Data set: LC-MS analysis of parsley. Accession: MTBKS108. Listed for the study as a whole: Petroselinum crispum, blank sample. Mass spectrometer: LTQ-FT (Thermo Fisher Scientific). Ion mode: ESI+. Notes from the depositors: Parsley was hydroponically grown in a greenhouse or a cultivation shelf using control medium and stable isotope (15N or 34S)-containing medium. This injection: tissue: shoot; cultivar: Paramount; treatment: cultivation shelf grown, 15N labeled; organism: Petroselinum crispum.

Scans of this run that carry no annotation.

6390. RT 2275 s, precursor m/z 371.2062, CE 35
153.042 57
209.106 999
343.149 75
353.146 136

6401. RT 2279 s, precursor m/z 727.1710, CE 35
317.123 999
359.209 68
479.105 651
547.200 59
565.141 148

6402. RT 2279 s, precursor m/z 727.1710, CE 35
317.126 999
318.123 312
359.187 65
479.121 597
480.207 293
547.177 57
565.098 160
566.239 81

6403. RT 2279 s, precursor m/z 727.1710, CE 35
317.138 999
318.136 838
319.231 292
359.111 70
360.162 67
479.151 346
480.106 705
481.146 320
548.159 81
549.254 59
565.269 94
566.124 242
567.106 111

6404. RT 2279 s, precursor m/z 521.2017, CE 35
274.204 202
312.270 232
345.346 999
359.298 466
360.174 304
373.939 219
468.087 198
475.799 348
477.181 293
478.206 397
503.298 299
504.339 644
505.343 206
512.864 301

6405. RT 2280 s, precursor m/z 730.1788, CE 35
317.091 856
318.093 999
319.137 746
320.123 334
360.120 54
361.183 86
479.142 214
480.150 426
481.185 610
482.115 490
550.089 61
566.281 112
567.163 212
568.169 233

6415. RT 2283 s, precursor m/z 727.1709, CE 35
317.145 999
318.125 812
319.128 376
359.151 88
360.223 63
361.213 43
479.150 368
480.154 669
481.203 467
548.180 52
549.293 58
565.269 93
566.128 170
567.146 150

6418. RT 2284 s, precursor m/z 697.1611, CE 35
287.146 979
329.096 82
449.208 999
534.989 207
679.277 86
684.603 45

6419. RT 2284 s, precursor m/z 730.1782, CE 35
317.187 934
318.095 999
319.130 659
320.123 283
360.428 82
479.154 258
480.204 368
481.126 713
482.195 508
549.236 74
550.239 101
566.343 129
567.155 142
568.239 151

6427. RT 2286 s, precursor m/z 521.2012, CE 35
273.077 285
311.178 95
329.232 91
341.333 166
345.343 999
359.120 489
371.208 160
388.927 103
417.666 78
448.411 75
477.335 165
488.071 81
502.484 270
503.277 388

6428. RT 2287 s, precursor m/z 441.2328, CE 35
146.930 498
192.197 283
203.102 702
239.118 528
279.287 256
308.961 434
333.285 743
351.195 178
379.303 216
397.207 189
405.314 313
422.150 585
423.254 999
431.425 213

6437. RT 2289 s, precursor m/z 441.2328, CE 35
129.090 219
192.167 115
203.119 224
239.144 213
278.238 119
279.062 321
308.360 434
309.031 999
333.275 430
397.114 205
404.440 122
405.333 165
422.165 512
423.284 768

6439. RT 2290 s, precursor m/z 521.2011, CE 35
273.026 176
274.201 125
327.378 173
345.281 999
346.267 209
358.998 182
360.294 380
372.288 174
391.047 214
466.980 235
503.542 322
504.262 457
505.348 440
512.424 142

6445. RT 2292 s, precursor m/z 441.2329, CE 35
129.057 170
146.991 538
203.118 59
239.148 67
278.343 49
279.091 146
295.209 95
308.262 67
308.925 999
333.233 115
396.460 47
397.268 58
405.271 68
423.230 276

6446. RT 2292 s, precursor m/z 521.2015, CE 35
163.176 157
273.164 416
341.121 220
345.304 999
359.124 672
371.177 232
375.326 105
389.205 266
405.261 129
468.133 148
485.196 279
485.856 101
502.187 119
503.290 899

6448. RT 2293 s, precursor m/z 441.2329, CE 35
149.036 49
194.192 284
203.123 57
298.166 201
315.812 50
333.216 77
340.198 100
372.063 50
380.318 91
394.352 70
398.368 45
406.162 79
424.063 999

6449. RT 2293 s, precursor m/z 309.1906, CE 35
146.950 78
263.084 208
291.041 999

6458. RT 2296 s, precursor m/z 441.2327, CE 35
194.122 247
279.041 111
298.069 264
308.881 94
322.098 59
333.156 193
340.085 128
372.152 82
380.163 58
381.027 60
394.133 85
398.260 97
423.317 262
424.116 999

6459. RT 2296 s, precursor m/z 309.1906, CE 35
129.019 41
146.887 83
263.030 198
291.073 999

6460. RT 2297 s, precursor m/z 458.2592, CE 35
174.152 137
209.015 177
210.092 214
289.908 123
308.791 203
393.402 121
413.482 313
414.351 345
417.434 168
428.432 122
439.332 535
440.348 999
441.139 475
449.416 142

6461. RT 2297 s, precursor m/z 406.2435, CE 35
151.086 49
156.918 44
167.163 44
175.148 44
191.203 66
209.072 999
227.085 295
370.092 75
387.458 100
388.328 171
389.087 76
397.195 60

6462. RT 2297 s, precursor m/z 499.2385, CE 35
193.056 169
277.130 455
333.245 124
337.232 164
365.209 150
367.288 135
376.962 205
379.304 117
398.892 169
437.374 143
445.350 105
455.396 394
463.191 264
481.266 999

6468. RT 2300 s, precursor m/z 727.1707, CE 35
317.124 999
359.219 79
479.125 646
547.194 76
565.109 190

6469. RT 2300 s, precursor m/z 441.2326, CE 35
194.145 248
279.158 151
298.094 235
308.812 345
315.246 95
319.337 97
333.227 129
340.115 225
365.168 212
394.112 101
405.259 81
423.515 806
424.209 999
433.386 77

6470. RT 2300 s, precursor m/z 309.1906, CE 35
129.047 41
146.909 77
263.044 187
291.046 999

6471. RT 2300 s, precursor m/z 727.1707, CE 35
317.138 999
318.133 59
359.168 78
479.121 736
480.205 48
547.152 81
565.102 205

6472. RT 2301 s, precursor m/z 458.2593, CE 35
191.197 139
209.203 365
210.189 192
289.270 207
308.806 315
350.000 161
392.180 171
413.268 502
414.155 242
421.130 142
439.316 898
440.272 582
441.211 999
449.011 276

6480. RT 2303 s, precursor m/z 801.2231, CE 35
286.105 78
301.114 999

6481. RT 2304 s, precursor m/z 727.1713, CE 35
317.110 999
359.137 87
479.123 655
547.217 72
565.181 158

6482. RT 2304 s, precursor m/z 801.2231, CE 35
286.071 90
301.113 999
302.124 123

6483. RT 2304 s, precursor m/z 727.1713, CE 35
317.135 999
318.121 158
359.115 85
461.239 41
479.118 670
480.142 172
547.154 83
565.122 208

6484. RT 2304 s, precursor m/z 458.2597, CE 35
287.124 279
289.178 335
323.214 281
350.073 310
370.066 281
371.304 419
413.376 568
414.473 301
422.051 275
439.202 916
440.233 966
440.997 999
448.687 423
449.466 282

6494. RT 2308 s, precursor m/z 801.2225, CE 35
286.048 97
301.085 999

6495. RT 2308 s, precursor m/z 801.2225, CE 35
286.111 98
301.084 999
302.095 270

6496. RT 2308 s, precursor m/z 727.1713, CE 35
317.128 999
359.145 75
479.130 754
547.206 71
565.112 154

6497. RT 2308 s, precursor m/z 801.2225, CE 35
286.055 88
287.094 57
301.118 999
302.145 666
303.139 55

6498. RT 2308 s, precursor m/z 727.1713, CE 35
317.096 999
318.138 269
359.148 91
461.241 42
479.127 650
480.160 278
547.120 85
565.117 206
566.160 76

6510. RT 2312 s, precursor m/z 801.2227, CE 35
286.056 95
301.096 999

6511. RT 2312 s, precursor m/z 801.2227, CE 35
286.107 85
301.077 999
302.159 322

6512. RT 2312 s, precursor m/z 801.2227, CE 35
286.134 99
287.142 60
301.140 999
302.112 663
303.129 93

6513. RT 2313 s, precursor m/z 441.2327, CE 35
146.992 474
193.144 199
279.081 187
309.209 318
319.228 115
320.115 110
321.138 254
341.055 145
381.112 651
397.333 152
405.280 178
422.153 351
423.238 999
431.926 263

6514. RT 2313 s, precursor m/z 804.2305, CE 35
286.055 101
287.100 90
288.170 44
301.104 999
302.147 916
303.145 564
304.094 102

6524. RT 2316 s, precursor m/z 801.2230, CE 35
286.113 88
287.087 57
301.122 999
302.119 676
303.132 62

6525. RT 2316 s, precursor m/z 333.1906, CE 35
126.940 40
135.112 179
144.943 83
162.965 80
243.195 68
249.160 65
261.089 228
279.103 538
297.066 891
315.070 999

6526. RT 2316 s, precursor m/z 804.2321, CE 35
286.152 94
287.102 74
288.101 46
301.141 999
302.076 774
303.131 507
304.082 68

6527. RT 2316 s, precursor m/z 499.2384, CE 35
160.989 64
277.007 999
298.906 295
321.031 69
322.994 89
337.201 129
376.937 654
398.903 547
411.122 67
455.304 236
462.981 70
466.288 70
480.690 119
481.320 330

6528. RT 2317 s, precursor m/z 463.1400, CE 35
211.081 175
300.988 999

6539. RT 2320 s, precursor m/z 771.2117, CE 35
258.148 50
271.050 51
286.042 131
301.097 999

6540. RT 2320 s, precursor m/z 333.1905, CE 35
135.098 196
144.893 93
162.913 79
243.206 58
249.153 52
261.192 229
279.171 594
297.175 897
315.209 999

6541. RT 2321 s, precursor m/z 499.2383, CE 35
160.910 138
277.041 999
299.065 201
318.937 139
321.039 128
323.015 127
337.195 190
338.800 90
376.967 613
398.969 535
410.965 102
455.195 190
480.403 99
481.170 510

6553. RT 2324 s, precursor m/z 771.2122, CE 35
228.997 42
258.143 50
286.144 115
301.097 999

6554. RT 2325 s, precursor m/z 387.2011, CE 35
149.129 80
189.043 125
207.044 999
224.204 50
224.942 343
368.101 120
369.055 522

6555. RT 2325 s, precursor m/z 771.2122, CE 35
258.056 81
286.098 186
301.125 999
302.124 182

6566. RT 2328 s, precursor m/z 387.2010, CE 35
149.097 99
189.078 116
207.103 999
224.893 305
368.858 490

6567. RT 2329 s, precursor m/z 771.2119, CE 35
258.147 48
286.174 130
301.117 999

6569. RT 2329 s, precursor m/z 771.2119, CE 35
258.064 78
286.095 179
301.088 999
302.181 156

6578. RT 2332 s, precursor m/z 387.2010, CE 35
149.032 91
161.127 44
189.159 126
207.073 999
224.276 50
224.928 262
368.821 440

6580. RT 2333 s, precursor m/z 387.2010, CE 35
149.161 116
150.134 114
158.002 51
190.238 115
207.081 790
208.136 999
225.137 93
225.985 486
298.111 47
306.691 64
342.149 58
345.261 70
369.400 573
370.187 600

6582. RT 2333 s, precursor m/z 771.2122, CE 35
229.073 44
258.105 82
286.110 185
301.123 999
302.133 225

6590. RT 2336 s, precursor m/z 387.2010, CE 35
207.068 999
208.233 369
224.267 127
225.032 385
226.034 263
283.128 218
306.128 175
326.121 122
341.039 206
342.694 146
343.395 311
365.056 144
368.869 748
369.927 551

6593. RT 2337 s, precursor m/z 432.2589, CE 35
149.026 60
189.096 91
207.027 999
224.858 506
367.978 61
368.966 263
386.216 111
386.930 829

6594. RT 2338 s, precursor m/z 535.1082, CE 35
287.090 999
449.093 100

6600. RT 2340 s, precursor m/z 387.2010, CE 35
149.095 71
189.119 66
190.090 161
207.115 715
208.187 999
224.764 136
225.855 427
307.272 86
327.809 83
341.218 119
352.377 89
364.831 60
369.915 811
379.113 148

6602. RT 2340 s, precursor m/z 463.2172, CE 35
211.087 41
282.982 41
301.135 999
382.189 89
382.839 46
419.252 905
444.420 68
445.190 207

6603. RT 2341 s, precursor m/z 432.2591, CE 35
149.135 47
189.153 90
207.037 999
224.842 445
369.107 144
386.844 950

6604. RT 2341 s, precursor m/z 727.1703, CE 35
302.209 43
317.146 999
359.226 51
479.165 759
485.154 56
537.335 52
547.256 107
565.217 283
569.509 63
695.502 63
708.516 46
709.367 123

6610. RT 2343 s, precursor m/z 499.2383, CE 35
161.035 270
301.037 102
303.058 106
319.147 149
320.916 389
322.821 87
338.929 307
351.256 70
451.293 86
455.373 132
463.222 132
480.498 193
481.342 999
489.841 70

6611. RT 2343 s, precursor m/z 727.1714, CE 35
229.078 50
317.119 999
359.241 105
460.695 47
461.349 60
479.222 735
547.108 48
565.173 294
683.326 62
706.012 56
708.366 40
709.393 213

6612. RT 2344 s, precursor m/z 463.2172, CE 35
301.077 999
419.237 899
445.418 61

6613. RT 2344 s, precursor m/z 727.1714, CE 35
317.080 999
318.117 280
359.204 170
479.044 850
480.179 263
534.455 97
551.350 74
565.178 425
566.297 391
616.466 87
690.690 92
692.273 85
695.854 101
709.270 151

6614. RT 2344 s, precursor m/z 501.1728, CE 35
145.027 150
163.091 364
205.111 129
289.253 91
307.117 96
321.227 76
325.130 107
337.121 155
339.075 191
377.110 80
381.142 529
465.245 158
482.713 113
483.347 999

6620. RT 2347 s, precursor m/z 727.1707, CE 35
317.073 999
359.238 147
479.152 755
547.235 90
564.658 105
565.266 518
691.127 59
695.532 44
709.031 117

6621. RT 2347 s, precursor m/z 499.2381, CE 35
143.108 135
160.976 366
162.904 97
303.144 131
319.267 245
320.942 510
322.812 224
333.226 100
338.841 565
413.242 86
453.241 127
455.233 182
463.284 148
481.073 999

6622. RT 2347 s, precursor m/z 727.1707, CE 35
317.107 999
318.266 455
359.113 138
479.158 616
480.135 330
565.150 467
566.199 265
647.102 91
664.586 103
669.060 85
674.951 150
690.370 155
700.042 86
709.512 162

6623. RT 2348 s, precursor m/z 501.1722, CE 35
145.071 92
163.048 306
205.158 120
271.249 45
289.074 86
307.223 86
321.235 63
325.202 56
337.163 149
339.265 96
377.312 94
381.172 341
465.251 82
483.330 999

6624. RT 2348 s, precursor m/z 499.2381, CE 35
144.029 467
145.063 84
155.151 72
309.949 71
324.253 168
335.337 72
336.203 254
361.921 71
380.181 267
408.751 120
435.388 72
464.364 312
482.192 999
491.287 255

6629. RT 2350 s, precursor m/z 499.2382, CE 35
143.054 195
160.986 533
162.863 131
301.173 164
318.966 214
321.029 478
322.352 191
322.979 201
336.980 316
338.957 471
379.035 127
455.323 265
463.354 145
481.210 999

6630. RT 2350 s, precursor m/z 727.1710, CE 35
317.140 951
318.220 961
479.252 657
480.228 669
561.543 172
565.196 954
566.163 718
619.258 167
645.423 229
675.080 178
694.937 187
705.694 180
709.371 999
710.254 404

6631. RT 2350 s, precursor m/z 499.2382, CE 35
144.090 312
145.010 104
162.024 82
289.328 64
324.156 406
335.210 62
336.258 104
463.513 83
464.318 91
472.296 71
479.835 94
482.167 999
483.322 60
491.210 115

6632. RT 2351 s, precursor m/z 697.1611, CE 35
287.152 999
317.161 311
341.289 81
449.163 640
520.727 70
521.393 317
535.043 714
565.165 213
642.752 95
652.487 83
668.434 114
678.424 154
679.336 407
686.347 109

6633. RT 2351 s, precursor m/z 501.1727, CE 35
145.044 147
163.007 271
205.098 118
289.271 69
307.181 113
320.904 59
325.239 80
337.058 122
339.184 134
377.232 128
381.265 363
465.278 95
482.333 73
483.318 999

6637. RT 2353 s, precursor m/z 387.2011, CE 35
149.079 91
161.010 45
189.027 93
207.115 999
224.998 297
341.137 77
342.276 57
343.222 136
354.129 88
366.955 44
368.428 261
369.263 555
378.185 106

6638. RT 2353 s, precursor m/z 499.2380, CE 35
144.076 579
145.027 135
162.087 237
324.205 247
334.243 101
339.017 120
380.268 419
420.959 120
440.377 93
464.218 211
465.071 168
482.339 999
485.852 110
491.060 248

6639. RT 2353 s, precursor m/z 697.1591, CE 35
287.175 718
317.089 93
359.193 112
449.261 355
477.346 99
521.320 336
535.148 999
565.134 381
613.300 85
615.141 97
653.443 98
661.635 91
678.418 192
679.380 502

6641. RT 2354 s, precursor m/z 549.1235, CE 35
301.125 999
505.201 44

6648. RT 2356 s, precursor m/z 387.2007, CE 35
138.988 107
161.090 94
189.180 90
207.006 999
224.896 400
325.263 85
340.344 86
341.187 165
343.295 216
351.147 89
354.281 70
368.392 387
369.280 922
378.152 173

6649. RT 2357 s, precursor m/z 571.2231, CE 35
230.906 218
248.917 200
340.864 180
376.404 264
377.147 594
389.025 223
395.143 999
406.944 388
424.838 584
485.196 153
524.687 161
527.298 318
552.433 689
553.244 953

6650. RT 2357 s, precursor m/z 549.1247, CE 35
301.110 999
505.328 43

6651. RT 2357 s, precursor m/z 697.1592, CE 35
287.191 999
317.202 174
373.249 132
449.223 497
477.444 106
521.310 446
534.472 180
535.223 553
565.207 199
651.711 107
661.222 147
668.333 173
678.459 235
679.309 472

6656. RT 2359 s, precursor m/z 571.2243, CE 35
231.020 270
249.049 136
302.956 135
358.920 174
377.176 565
394.963 555
407.109 405
409.105 171
410.210 169
424.794 341
526.932 178
535.313 149
552.433 394
553.369 999

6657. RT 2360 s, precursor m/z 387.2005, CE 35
207.107 797
225.012 335
265.173 89
298.693 116
306.233 80
325.383 76
341.989 98
343.307 267
351.120 185
354.280 88
363.325 133
368.995 999
369.966 87
378.255 135
